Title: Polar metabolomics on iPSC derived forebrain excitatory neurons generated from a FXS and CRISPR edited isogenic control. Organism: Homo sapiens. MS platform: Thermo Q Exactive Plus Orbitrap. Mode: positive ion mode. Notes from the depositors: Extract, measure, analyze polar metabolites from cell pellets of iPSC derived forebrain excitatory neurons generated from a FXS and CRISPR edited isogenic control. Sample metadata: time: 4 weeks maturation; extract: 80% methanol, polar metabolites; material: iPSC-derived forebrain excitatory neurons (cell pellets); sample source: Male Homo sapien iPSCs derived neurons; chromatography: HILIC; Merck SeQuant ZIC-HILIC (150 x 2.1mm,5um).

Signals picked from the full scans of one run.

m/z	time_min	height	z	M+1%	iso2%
104.037	11.79	3.1e4	-	-	-
232.040	11.79	2.3e4	-	-	-
126.103	11.79	2.1e4	-	-	-
113.060	11.79	1.9e4	-	-	-
155.107	11.79	1.8e4	-	-	-
123.043	11.79	1.6e4	-	-	-
70.066	11.81	2.7e5	-	-	-
106.053	11.81	3.3e4	-	-	-
198.124	11.81	2.7e4	-	-	-
147.055	11.81	2.6e4	-	-	-
197.129	11.81	2.6e4	-	-	-
183.168	11.81	2.5e4	-	-	-
256.890	11.81	2.5e4	-	-	-
278.202	11.81	2.2e4	-	-	-
357.249	11.84	3.7e4	-	-	-
340.884	11.84	2.5e4	-	-	-
159.076	11.84	2.2e4	-	-	-
85.051	11.84	2.2e4	-	-	-
187.108	11.84	1.8e4	-	-	-
185.128	11.86	4.8e4	-	-	-
118.092	11.86	3.3e4	-	-	-
149.071	11.86	3.1e4	-	-	-
137.107	11.86	2.9e4	-	-	-
398.265	11.86	2.4e4	-	-	-
160.133	11.86	2.0e4	-	-	-
228.196	11.86	1.9e4	-	-	-
260.997	11.86	1.7e4	-	-	-
354.035	11.89	4.8e4	-	-	-
235.080	11.89	2.8e4	-	-	-
121.084	11.89	2.3e4	-	-	-
326.280	11.89	2.3e4	-	-	-
235.180	11.89	2.0e4	-	-	-
94.045	11.89	2.0e4	-	-	-
118.082	11.91	7.2e4	-	-	-
146.118	11.91	2.5e4	-	-	-
188.107	11.91	2.0e4	-	-	-
168.065	11.91	1.6e4	-	-	-
124.041	11.93	1.2e5	-	-	-
212.085	11.93	4.6e4	-	-	-
405.199	11.93	2.7e4	-	-	-
241.179	11.93	2.0e4	-	-	-
108.081	11.93	1.9e4	-	-	-
240.170	11.93	1.9e4	-	-	-
107.071	11.96	2.5e4	-	-	-
285.200	11.96	2.4e4	-	-	-
108.056	11.96	2.1e4	-	-	-
97.085	11.96	2.0e4	-	-	-
212.105	11.98	4.5e4	-	-	-
417.376	11.98	3.3e4	-	-	-
184.133	11.98	2.6e4	-	-	-
113.035	11.98	2.4e4	-	-	-
195.968	11.98	1.9e4	-	-	-
405.009	12.01	6.9e4	-	-	-
340.267	12.01	3.0e4	-	-	-
187.108	12.01	2.2e4	-	-	-
162.076	12.01	2.2e4	-	-	-
155.982	12.01	1.9e4	-	-	-
275.175	12.01	1.9e4	-	-	-
603.023	12.03	3.8e4	-	-	-
198.079	12.03	3.1e4	-	-	-
149.071	12.03	2.4e4	-	-	-
170.129	12.03	2.1e4	-	-	-
160.116	12.03	2.1e4	-	-	-
290.269	12.03	1.6e4	-	-	-
100.112	12.05	4.1e5	-	-	-
118.091	12.05	7.1e4	-	-	-
113.060	12.05	2.1e4	-	-	-
124.041	12.08	1.1e5	-	-	-
598.067	12.08	2.9e4	-	-	-
88.073	12.08	2.3e4	-	-	-
147.065	12.08	2.3e4	-	-	-
252.159	12.08	2.1e4	-	-	-
190.134	12.08	2.1e4	-	-	-
110.072	12.10	3.7e5	-	-	-
115.123	12.10	2.2e5	1	8	-
180.138	12.10	2.0e4	-	-	-
285.181	12.10	1.9e4	-	-	-
96.081	12.13	2.5e5	-	-	-
167.090	12.13	2.6e4	-	-	-
216.123	12.13	2.2e4	-	-	-
93.045	12.13	2.0e4	-	-	-
172.146	12.13	2.0e4	-	-	-
146.980	12.15	3.7e5	-	-	-
70.066	12.15	2.7e5	-	-	-
183.113	12.15	1.8e4	-	-	-
164.070	12.18	1.7e4	-	-	-
167.154	12.20	1.2e5	-	-	-
118.082	12.20	7.3e4	-	-	-
173.129	12.20	2.7e4	-	-	-
474.825	12.20	2.3e4	-	-	-
146.117	12.20	1.9e4	-	-	-
240.170	12.20	1.7e4	-	-	-
261.121	12.22	2.8e4	-	-	-
126.103	12.22	2.2e4	-	-	-
197.128	12.22	1.9e4	-	-	-
204.007	12.25	3.7e4	-	-	-
124.938	12.25	2.8e4	-	-	-
147.080	12.25	2.1e4	-	-	-
168.077	12.25	2.1e4	-	-	-
200.201	12.25	2.0e4	-	-	-
